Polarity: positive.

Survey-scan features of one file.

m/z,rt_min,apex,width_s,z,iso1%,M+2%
275.199,10.66,4.7e1,10,-,-,-
139.990,10.66,3.4e1,10,-,-,-
468.310,10.68,4.9e1,5,-,-,-
617.237,10.68,2.2e1,6,-,-,-
143.961,10.68,2.0e1,5,-,-,-
241.888,10.68,1.7e1,9,-,-,-
141.963,10.69,4.3e1,4,-,-,-
115.968,10.69,2.1e1,5,-,-,-
112.515,10.69,1.8e1,12,-,-,-
354.264,10.69,1.3e1,3,-,-,-
112.962,10.70,1.2e1,5,-,-,-
154.986,10.71,1.9e1,6,-,-,-
159.967,10.72,1.7e1,3,-,-,-
730.261,10.72,1.1e1,3,-,-,-
128.955,10.73,3.6e1,5,-,-,-
432.213,10.73,2.1e1,6,-,-,-
540.307,10.76,2.4e1,5,-,-,-
130.968,10.76,3.5e1,12,-,-,-
617.227,10.76,3.1e1,4,-,-,-
286.119,10.76,1.8e1,3,-,-,-
412.215,10.77,2.6e1,4,-,-,-
494.302,10.77,2.0e1,3,-,-,-
353.272,10.78,1.3e1,4,-,-,-
171.997,10.79,1.3e1,6,-,-,-
139.985,10.82,3.4e1,6,-,-,-
111.980,10.82,2.1e1,8,-,-,-
115.965,10.83,2.3e1,12,-,-,-
241.884,10.83,1.9e1,8,-,-,-
113.018,10.83,1.7e1,23,-,-,-
128.950,10.84,3.3e1,4,-,-,-
154.991,10.84,2.2e1,7,-,-,-
165.986,10.84,1.2e1,3,-,-,-
139.989,10.85,3.9e1,23,-,-,-
111.520,10.85,3.0e1,8,-,-,-
169.980,10.85,1.4e1,10,-,-,-
130.009,10.86,1.6e1,4,-,-,-
112.519,10.87,1.5e1,9,-,-,-
186.957,10.87,4.4e1,7,-,-,-
143.959,10.93,2.5e1,9,-,-,-
578.276,10.93,1.5e1,3,-,-,-
335.257,10.93,1.3e1,6,-,-,-
111.519,10.93,2.4e1,7,-,-,-
115.968,10.93,2.3e1,9,-,-,-
112.958,10.93,1.3e1,7,-,-,-
128.953,10.94,3.7e1,16,-,-,-
140.996,10.94,1.8e1,7,-,-,-
1046.512,10.94,1.4e1,4,-,-,-
128.950,10.97,2.8e1,4,-,-,-
595.280,10.98,2.7e1,3,-,-,-
101.072,10.98,1.2e1,3,-,-,-
110.018,10.98,3.6e1,148,-,-,-
184.987,10.99,2.7e1,5,-,-,-
348.139,10.99,1.7e1,3,-,-,-
182.991,10.99,1.2e1,9,-,-,-
331.134,11.02,3.2e1,3,-,-,-
141.960,11.03,4.9e1,19,1,10,-
330.132,11.03,2.3e1,6,-,-,-
1016.566,11.04,1.6e1,6,-,-,-
140.994,11.05,2.1e1,9,-,-,-
169.976,11.05,1.5e1,8,-,-,-
101.073,11.07,1.3e1,8,-,-,-
112.519,11.07,1.1e1,3,-,-,-
186.960,11.09,3.7e1,11,-,-,-
143.956,11.10,2.5e1,4,-,-,-
432.885,11.10,2.1e1,3,-,-,-
115.966,11.11,2.5e1,13,-,-,-
351.143,11.12,1.3e1,5,-,-,-
561.162,11.13,2.5e1,3,-,-,-
263.233,11.14,1.2e1,3,-,-,-
130.005,11.15,1.1e1,2,-,-,-
527.235,11.15,5.2e1,11,-,-,-
1009.506,11.15,3.2e1,3,-,-,-
562.186,11.15,1.4e1,4,-,-,-
558.167,11.16,5.9e1,4,-,-,-
559.170,11.16,3.9e1,6,-,-,-
143.961,11.16,1.9e1,8,-,-,-
307.189,11.16,1.6e1,5,-,-,-
302.975,11.16,1.3e1,9,-,-,-
982.530,11.17,4.3e1,5,-,-,-
494.332,11.17,2.2e1,6,-,-,-
158.000,11.20,1.8e1,3,-,-,-
596.305,11.23,2.5e1,4,-,-,-
113.013,11.24,1.5e1,10,-,-,-
128.954,11.25,2.9e1,6,-,-,-
494.318,11.26,2.8e1,5,-,-,-
338.271,11.26,4.3e1,4,-,-,-
955.573,11.26,3.0e1,3,-,-,-
158.003,11.26,1.5e1,3,-,-,-
998.619,11.27,1.5e1,4,-,-,-
112.518,11.28,2.0e1,21,-,-,-
603.248,11.28,1.8e1,9,-,-,-
1015.575,11.28,1.2e1,3,-,-,-
560.383,11.29,3.8e1,3,-,-,-
337.166,11.30,1.7e1,3,-,-,-
542.321,11.31,4.7e1,6,-,-,-
547.284,11.31,4.5e1,4,-,-,-
619.256,11.31,4.4e1,4,-,-,-
546.785,11.31,3.1e1,4,-,-,-
287.629,11.31,4.2e1,5,-,-,-
634.201,11.31,3.9e1,6,-,-,-
601.259,11.31,3.0e1,6,-,-,-
502.323,11.31,2.5e1,4,-,-,-
622.252,11.31,1.8e1,5,-,-,-
412.210,11.32,5.3e1,4,1,21,-
521.745,11.32,1.6e1,6,-,-,-
1149.492,11.32,1.2e1,2,-,-,-
632.189,11.33,6.0e1,10,-,-,-
113.014,11.33,2.0e1,5,-,-,-
549.283,11.33,1.7e1,4,-,-,-
617.240,11.33,1.6e1,4,-,-,-
620.272,11.33,1.1e1,3,-,-,-
632.200,11.34,6.9e1,4,-,-,-
139.988,11.36,3.9e1,12,-,-,-
440.275,11.38,2.2e1,4,-,-,-
355.283,11.39,3.1e1,4,-,-,-
569.228,11.40,5.1e1,3,-,-,-
1052.592,11.40,2.9e1,2,-,-,-
543.777,11.40,2.2e1,3,-,-,-
992.602,11.41,5.3e1,3,-,-,-
568.223,11.41,4.4e1,2,-,-,-
553.276,11.41,3.0e1,3,1,59,-
545.236,11.41,2.1e1,4,-,-,-
336.265,11.42,6.4e1,4,-,-,-
460.283,11.42,6.4e1,4,-,-,-
524.772,11.42,1.9e1,4,-,-,-
436.178,11.42,1.2e1,4,-,-,-
158.001,11.42,2.1e1,3,-,-,-
111.520,11.44,2.9e1,16,-,-,-
370.156,11.44,1.9e1,5,-,-,-
241.883,11.44,1.3e1,4,-,-,-
452.243,11.46,6.6e1,4,-,-,-
288.630,11.46,2.3e1,5,-,-,-
289.634,11.47,1.3e1,5,-,-,-
530.239,11.47,1.3e1,4,-,-,-
260.208,11.47,1.2e1,4,-,-,-
580.277,11.47,2.6e1,3,-,-,-
241.198,11.47,2.4e1,6,-,-,-
481.299,11.47,1.9e1,6,-,-,-
281.089,11.48,1.4e1,4,-,-,-
521.131,11.48,1.3e1,4,-,-,-
1009.510,11.49,4.9e1,4,-,-,-
1024.576,11.49,3.5e1,7,-,-,-
229.049,11.49,3.4e1,5,-,-,-
467.126,11.49,2.6e1,5,-,-,-
540.756,11.49,2.2e1,4,-,-,-
282.099,11.49,1.2e1,6,-,-,-
558.166,11.50,5.7e1,7,-,-,-
1009.487,11.50,4.7e1,5,-,-,-
1012.502,11.50,2.6e1,6,-,-,-
1067.442,11.50,2.6e1,5,-,-,-
1037.481,11.50,2.2e1,6,-,-,-
1011.506,11.51,5.6e1,6,1,45,-
559.166,11.51,3.8e1,6,-,-,-
577.205,11.51,2.9e1,6,-,-,-
410.198,11.51,2.5e1,8,-,-,-
1036.451,11.51,1.7e1,3,-,-,-
266.608,11.51,1.3e1,7,-,-,-
471.151,11.52,4.6e1,8,-,-,-
566.207,11.52,1.3e1,10,-,-,-
1052.623,11.53,6.0e1,3,-,-,-
461.277,11.53,3.2e1,4,-,-,-
539.748,11.53,1.6e1,3,-,-,-
1073.497,11.53,1.5e1,3,-,-,-
413.220,11.53,2.0e1,4,-,-,-
525.757,11.54,2.5e1,3,-,-,-
1021.565,11.54,1.4e1,3,-,-,-
1026.595,11.55,4.1e1,7,1,48,-
569.231,11.55,3.8e1,4,-,-,-
540.748,11.55,2.0e1,3,-,-,-
554.259,11.55,1.6e1,3,-,-,-
615.246,11.55,1.3e1,4,-,-,-
186.956,11.56,2.6e1,7,-,-,-
807.451,11.56,1.5e1,3,-,-,-
544.781,11.57,3.9e1,6,-,-,-
287.129,11.57,2.8e1,4,-,-,-
158.005,11.57,1.8e1,8,-,-,-
619.249,11.58,5.6e1,6,-,-,-
240.097,11.58,3.3e1,5,-,-,-
574.239,11.58,2.1e1,3,-,-,-
289.131,11.58,1.9e1,3,-,-,-
582.259,11.58,1.4e1,4,-,-,-
807.967,11.58,1.3e1,3,-,-,-
1053.595,11.58,1.8e1,3,-,-,-
154.988,11.58,1.8e1,6,-,-,-
139.991,11.59,3.9e1,4,-,-,-
633.189,11.60,5.7e1,4,-,-,-
561.259,11.60,3.7e1,4,-,-,-
115.967,11.60,2.5e1,15,-,-,-
635.198,11.61,6.0e1,4,-,-,-
632.184,11.61,4.0e1,6,-,-,-
130.969,11.61,2.7e1,10,-,-,-
158.002,11.61,1.4e1,2,-,-,-
140.993,11.61,1.4e1,5,-,-,-
471.236,11.62,3.3e1,5,-,-,-
1149.514,11.62,2.1e1,5,-,-,-
431.201,11.62,1.6e1,4,-,-,-
333.252,11.62,1.1e1,4,-,-,-
423.278,11.63,2.1e1,5,-,-,-
1147.508,11.63,2.0e1,4,-,-,-
501.276,11.63,1.4e1,4,-,-,-
